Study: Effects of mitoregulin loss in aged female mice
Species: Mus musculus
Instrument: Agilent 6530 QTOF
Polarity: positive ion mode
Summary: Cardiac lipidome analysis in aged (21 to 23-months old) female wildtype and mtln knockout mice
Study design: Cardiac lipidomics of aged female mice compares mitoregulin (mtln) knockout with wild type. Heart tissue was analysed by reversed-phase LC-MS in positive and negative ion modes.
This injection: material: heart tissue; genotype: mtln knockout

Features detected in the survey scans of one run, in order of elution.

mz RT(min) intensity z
592.329 2.55 3.0e3 -
648.393 2.55 3.0e3 1
569.253 2.55 2.3e3 -
689.521 2.55 1.9e3 -
626.056 2.56 6.8e3 3
600.467 2.56 6.3e3 1
376.227 2.56 5.8e3 -
644.494 2.56 4.8e3 1
469.395 2.56 3.4e3 -
378.224 2.56 2.5e3 -
390.297 2.57 4.7e3 -
556.441 2.58 7.7e3 1
368.316 2.58 5.0e3 1
417.336 2.58 4.1e3 1
588.385 2.58 2.9e3 1
824.041 2.58 2.6e3 -
470.045 2.58 2.3e3 -
683.106 2.58 2.2e3 -
424.358 2.60 1.5e4 1
689.897 2.60 7.7e3 2
504.326 2.60 7.2e3 -
528.393 2.60 7.1e3 -
551.380 2.60 6.4e3 1
512.334 2.60 2.7e3 -
505.323 2.60 2.7e3 1
864.565 2.60 2.3e3 1
168.121 2.60 1.9e3 -
468.390 2.61 1.2e4 -
512.415 2.61 9.6e3 -
432.783 2.61 5.5e3 -
513.410 2.61 3.0e3 1
300.851 2.61 2.4e3 -
574.394 2.61 2.2e3 -
347.208 2.61 2.1e3 -
451.772 2.62 2.2e4 2
363.307 2.62 3.6e3 -
346.196 2.63 9.4e3 -
607.368 2.64 6.7e3 2
405.527 2.64 4.6e3 -
380.337 2.65 8.9e3 1
487.353 2.65 2.8e3 -
319.284 2.67 4.8e3 1
336.311 2.67 4.4e3 -
299.257 2.67 2.0e3 -
682.772 2.68 3.1e3 -
512.081 2.68 2.2e3 -
437.280 2.70 3.4e3 3
434.278 2.70 2.8e3 -
372.288 2.70 2.5e3 -
540.587 2.70 2.4e3 -
350.306 2.71 3.9e3 -
611.042 2.71 3.8e3 3
439.635 2.71 3.7e3 3
480.342 2.71 2.6e3 -
338.973 2.71 2.6e3 -
654.922 2.73 4.0e3 2
436.951 2.73 3.1e3 -
658.948 2.73 3.0e3 2
451.627 2.74 2.2e4 3
602.354 2.74 4.5e3 -
739.468 2.74 3.9e3 -
540.846 2.74 3.2e3 -
1352.857 2.74 3.0e3 1
423.227 2.74 2.4e3 -
579.276 2.74 2.3e3 1
394.269 2.74 2.2e3 -
644.399 2.75 1.1e4 1
557.294 2.75 8.3e3 1
658.414 2.75 5.3e3 -
656.409 2.75 3.6e3 1
824.536 2.75 2.2e3 -
630.386 2.75 2.1e3 -
339.224 2.76 2.1e3 -
412.379 2.77 2.3e4 1
721.117 2.77 2.4e3 -
603.360 2.77 1.9e3 -
550.320 2.78 9.2e3 -
441.283 2.78 6.1e3 3
620.405 2.78 4.5e3 -
661.419 2.80 2.3e4 2
550.031 2.81 2.2e3 -
790.587 2.82 2.1e3 1
702.537 2.84 5.0e3 1
620.083 2.84 2.6e3 -
455.294 2.84 2.3e3 -
492.328 2.84 2.1e3 -
614.484 2.86 9.1e3 -
454.279 2.86 5.7e3 -
746.560 2.86 3.5e3 1
342.336 2.86 3.1e3 -
738.965 2.87 4.5e3 -
549.364 2.87 4.3e3 -
244.191 2.87 3.0e3 -
498.805 2.87 2.7e3 2
658.508 2.88 7.1e3 -
278.248 2.88 2.5e3 -
519.398 2.88 2.3e3 -
615.487 2.89 3.4e3 1
465.314 2.89 2.3e3 -
664.067 2.92 5.9e3 -
549.698 2.92 3.7e3 -
287.158 2.92 3.2e3 -
619.749 2.92 2.5e3 1
995.595 2.92 2.3e3 2
647.417 2.92 2.2e3 -
510.357 2.93 7.8e3 1
664.736 2.93 4.3e3 -
326.305 2.93 3.4e3 -
493.317 2.93 2.6e3 -
455.289 2.93 2.4e3 -
465.064 2.93 2.1e3 -
570.456 2.94 1.3e4 1
482.405 2.95 1.9e4 1
498.316 2.95 2.1e3 -
526.432 2.96 1.9e4 1
498.552 2.96 2.1e3 -
665.070 2.96 1.9e3 -
532.315 2.96 1.9e3 -
333.300 2.97 5.9e3 1
492.981 2.97 2.9e3 -
348.288 2.97 2.9e3 -
548.302 2.99 1.6e4 -
618.380 2.99 6.3e3 1
632.395 2.99 3.3e3 1
476.821 2.99 2.2e3 -
438.380 3.00 2.3e4 1
394.353 3.00 1.8e4 1
452.371 3.00 2.8e3 1
306.300 3.00 2.3e3 -
350.326 3.01 1.1e4 1
541.046 3.01 2.2e3 -
376.319 3.03 2.7e4 1
289.278 3.03 3.6e3 -
664.397 3.05 7.3e3 -
441.441 3.05 5.8e3 1
392.300 3.05 3.5e3 1
455.456 3.05 3.5e3 -
476.572 3.06 4.2e3 -
512.408 3.06 4.0e3 -
592.390 3.06 3.9e3 -
664.884 3.06 3.3e3 2
414.358 3.06 3.0e3 -
504.830 3.08 8.8e3 2
368.352 3.08 8.3e3 1
476.321 3.08 6.8e3 -
451.302 3.08 6.7e3 -
673.438 3.08 4.8e3 -
339.291 3.08 4.1e3 1
657.759 3.08 2.4e3 -
493.822 3.08 2.0e3 2
434.348 3.09 3.0e4 1
357.300 3.09 1.6e4 1
455.279 3.09 1.0e4 1
462.379 3.09 8.7e3 1
504.425 3.09 6.9e3 1
151.096 3.09 6.4e3 -
423.330 3.09 5.9e3 -
518.440 3.09 3.6e3 1
592.057 3.09 3.5e3 -
505.423 3.09 2.5e3 -
442.298 3.09 1.9e3 -
672.435 3.10 1.3e4 3
531.320 3.10 3.5e3 -
516.426 3.10 2.9e3 1
280.263 3.10 2.7e3 -
504.578 3.12 7.3e3 2
658.094 3.12 2.6e3 -
404.064 3.12 2.1e3 -
1008.147 3.14 3.4e3 2
533.309 3.14 2.0e3 -
673.103 3.16 9.6e3 -
439.424 3.19 1.5e4 1
453.441 3.20 1.2e4 1
659.407 3.20 4.0e3 1
390.277 3.20 3.7e3 1
397.377 3.21 2.7e3 -
780.976 3.22 3.9e3 2
226.180 3.22 3.8e3 -
484.359 3.22 3.3e3 -
317.145 3.22 2.2e3 -
228.195 3.24 1.1e4 1
488.408 3.24 2.3e3 1
541.353 3.26 2.1e3 -
716.356 3.29 8.3e3 1
104.133 3.29 2.6e3 -
446.312 3.29 2.0e3 -
464.410 3.35 1.7e4 1
200.164 3.35 1.1e4 1
198.149 3.35 4.5e3 -
541.035 3.35 2.2e3 -
604.365 3.37 1.7e4 1
576.333 3.37 1.1e4 1
630.380 3.37 5.8e3 1
646.415 3.37 2.0e3 -
634.422 3.38 1.3e4 1
222.113 3.38 9.0e3 -
1078.568 3.38 6.3e3 1
397.204 3.38 3.3e3 -
648.392 3.38 2.6e3 -
300.289 3.40 1.2e4 1
554.681 3.40 2.4e3 -
555.004 3.41 2.7e3 -
923.573 3.42 2.1e4 2
462.542 3.42 9.4e3 2
462.291 3.42 9.2e3 2
250.178 3.42 4.6e3 1
831.487 3.44 3.7e3 2
228.195 3.45 1.3e4 1
244.190 3.45 5.6e3 -
226.180 3.45 4.2e3 -
221.172 3.45 2.2e3 -
530.380 3.50 8.2e3 -
1047.733 3.50 3.4e3 1
563.338 3.50 3.4e3 1
562.327 3.51 1.2e4 -
104.107 3.51 5.2e3 -
614.340 3.51 4.1e3 1
1069.714 3.51 4.0e3 1
390.281 3.51 3.0e3 -
355.366 3.52 2.7e3 -
737.566 3.55 4.9e3 1
135.117 3.55 2.6e3 -
715.585 3.55 2.3e3 1
402.334 3.55 2.2e3 -
200.164 3.57 2.7e4 1
380.278 3.57 2.6e4 1
445.400 3.57 1.3e4 1
396.250 3.57 1.2e4 1
216.159 3.57 1.2e4 1
403.353 3.57 7.8e3 1
198.149 3.57 6.7e3 -
459.414 3.57 5.9e3 1
193.144 3.57 4.1e3 -
457.400 3.57 3.7e3 1
201.166 3.57 3.3e3 -
183.137 3.57 3.2e3 -
238.137 3.57 2.5e3 -
507.332 3.57 2.5e3 -
199.147 3.57 2.1e3 -
334.274 3.57 2.1e3 -
1183.711 3.58 1.1e4 1
574.372 3.58 3.4e3 2
440.425 3.58 2.0e3 -
431.382 3.58 1.9e3 -
382.368 3.59 2.3e4 1
395.246 3.59 7.2e3 3
591.854 3.60 2.1e3 -
748.957 3.61 3.3e3 2
378.334 3.61 2.3e3 -
720.450 3.63 2.9e3 3
427.303 3.64 1.3e4 -
326.305 3.64 8.6e3 1
472.973 3.64 3.1e3 3
338.341 3.64 2.7e3 -
422.347 3.64 2.6e3 -
598.392 3.64 2.2e3 -
546.433 3.65 2.6e4 1
497.288 3.65 2.2e4 -
708.955 3.65 2.1e4 2
504.389 3.65 1.8e4 1
381.299 3.65 1.7e4 1
560.452 3.65 1.2e4 1
399.311 3.65 8.2e3 -
465.337 3.65 7.7e3 -
256.263 3.65 7.3e3 1
558.437 3.65 6.9e3 1
532.417 3.65 3.3e3 1
499.294 3.65 3.1e3 -
454.324 3.65 3.0e3 -
405.292 3.65 2.8e3 -
400.323 3.65 2.5e3 -
550.373 3.65 2.3e3 1
466.350 3.65 2.3e3 -
490.376 3.65 1.9e3 -
518.392 3.66 2.4e3 -
1416.895 3.66 2.0e3 1
1112.655 3.67 2.7e3 1
531.676 3.67 2.5e3 -
608.392 3.67 2.4e3 1
1117.610 3.69 1.3e4 1
736.411 3.69 5.0e3 1
1360.704 3.69 3.3e3 1
752.442 3.69 2.0e3 -
658.427 3.69 1.9e3 -
637.306 3.70 1.8e4 1
682.366 3.70 1.4e4 1
675.261 3.70 5.3e3 1
104.134 3.71 2.9e3 -
476.821 3.71 2.4e3 -
476.070 3.72 6.5e3 2
635.093 3.72 6.3e3 -
430.388 3.72 4.7e3 -
554.363 3.72 2.0e3 -
535.675 3.73 8.1e3 3
410.270 3.73 2.9e3 -
455.392 3.73 2.6e3 -
803.008 3.74 1.2e4 2
546.687 3.74 1.1e4 3
635.423 3.74 3.2e3 -
409.767 3.74 3.2e3 -
261.130 3.74 2.2e3 -
317.145 3.74 2.1e3 -
365.266 3.76 2.8e4 1
283.264 3.76 2.7e4 1
343.284 3.76 1.3e4 1
546.019 3.76 1.3e4 1
818.525 3.76 1.1e4 2
265.252 3.76 3.5e3 -
410.019 3.76 3.0e3 2
349.291 3.76 2.4e3 -
500.275 3.77 7.3e3 2
674.462 3.77 5.3e3 1
501.276 3.77 4.4e3 2
649.433 3.77 2.9e3 3
388.337 3.77 2.1e3 -
536.102 3.77 2.1e3 -
695.394 3.77 2.1e3 -
679.420 3.78 3.8e3 -
758.462 3.78 3.5e3 3
569.352 3.78 2.8e3 -
999.534 3.78 2.6e3 1
431.337 3.79 1.3e4 1
634.758 3.79 1.0e4 -
469.295 3.79 9.4e3 1
437.346 3.79 5.2e3 -
563.356 3.79 2.5e3 -
541.360 3.79 2.4e3 -
569.097 3.79 2.0e3 2
413.327 3.80 1.0e4 1
806.646 3.80 3.9e3 1
867.555 3.80 3.1e3 -
541.046 3.80 2.2e3 -
395.362 3.82 2.6e3 -
649.100 3.82 2.4e3 -
282.279 3.83 2.2e4 -
455.457 3.83 1.6e4 1
700.406 3.83 9.4e3 1
356.350 3.83 5.9e3 -
770.485 3.83 2.7e3 1
225.130 3.83 2.1e3 -
336.326 3.84 2.7e4 -
337.325 3.84 8.2e3 -
212.200 3.84 5.4e3 -
399.393 3.84 5.4e3 -
392.294 3.84 5.0e3 1
729.647 3.84 3.1e3 1
427.423 3.84 2.4e3 -
434.276 3.84 2.2e3 -
555.041 3.84 1.9e3 -
228.196 3.85 7.2e3 1
476.334 3.85 6.2e3 -
805.973 3.85 3.6e3 2
360.344 3.85 3.3e3 -
487.331 3.85 2.7e3 -
525.689 3.85 2.4e3 3
385.273 3.85 2.3e3 -
714.466 3.85 2.0e3 -
537.651 3.85 1.9e3 3
263.179 3.86 4.1e3 -
588.377 3.86 2.7e3 -
583.126 3.86 2.5e3 -
438.094 3.86 2.0e3 -
514.327 3.87 2.4e3 -
814.500 3.87 2.3e3 -
536.110 3.87 2.2e3 -
683.543 3.89 1.5e4 1
224.085 3.89 3.0e3 -
394.287 3.89 2.5e3 -
1092.718 3.89 2.0e3 1
331.285 3.90 2.2e4 1
353.267 3.90 1.8e4 1
348.310 3.90 1.1e4 -
313.273 3.90 3.7e3 -
467.336 3.90 3.5e3 -
881.057 3.90 3.0e3 2
366.335 3.90 2.7e3 -
691.527 3.90 2.3e3 -
140.069 3.90 2.2e3 -
462.387 3.90 2.2e3 -
686.562 3.90 2.0e3 -
466.335 3.90 1.9e3 -
531.277 3.91 2.0e4 1
437.194 3.91 1.5e4 1
553.256 3.91 6.2e3 1
951.131 3.91 3.5e3 2
547.617 3.91 2.8e3 -
1149.735 3.91 2.6e3 2
485.356 3.91 2.2e3 -
644.091 3.92 3.3e3 3
415.337 3.92 3.3e3 -
1093.222 3.92 2.7e3 -
576.355 3.92 2.6e3 -
432.360 3.92 2.0e3 -
767.494 3.93 8.2e3 -
538.386 3.93 7.8e3 1
422.397 3.93 4.9e3 1
549.353 3.93 3.5e3 1
380.351 3.93 3.1e3 -
460.700 3.93 2.5e3 -
535.855 3.93 2.1e3 -
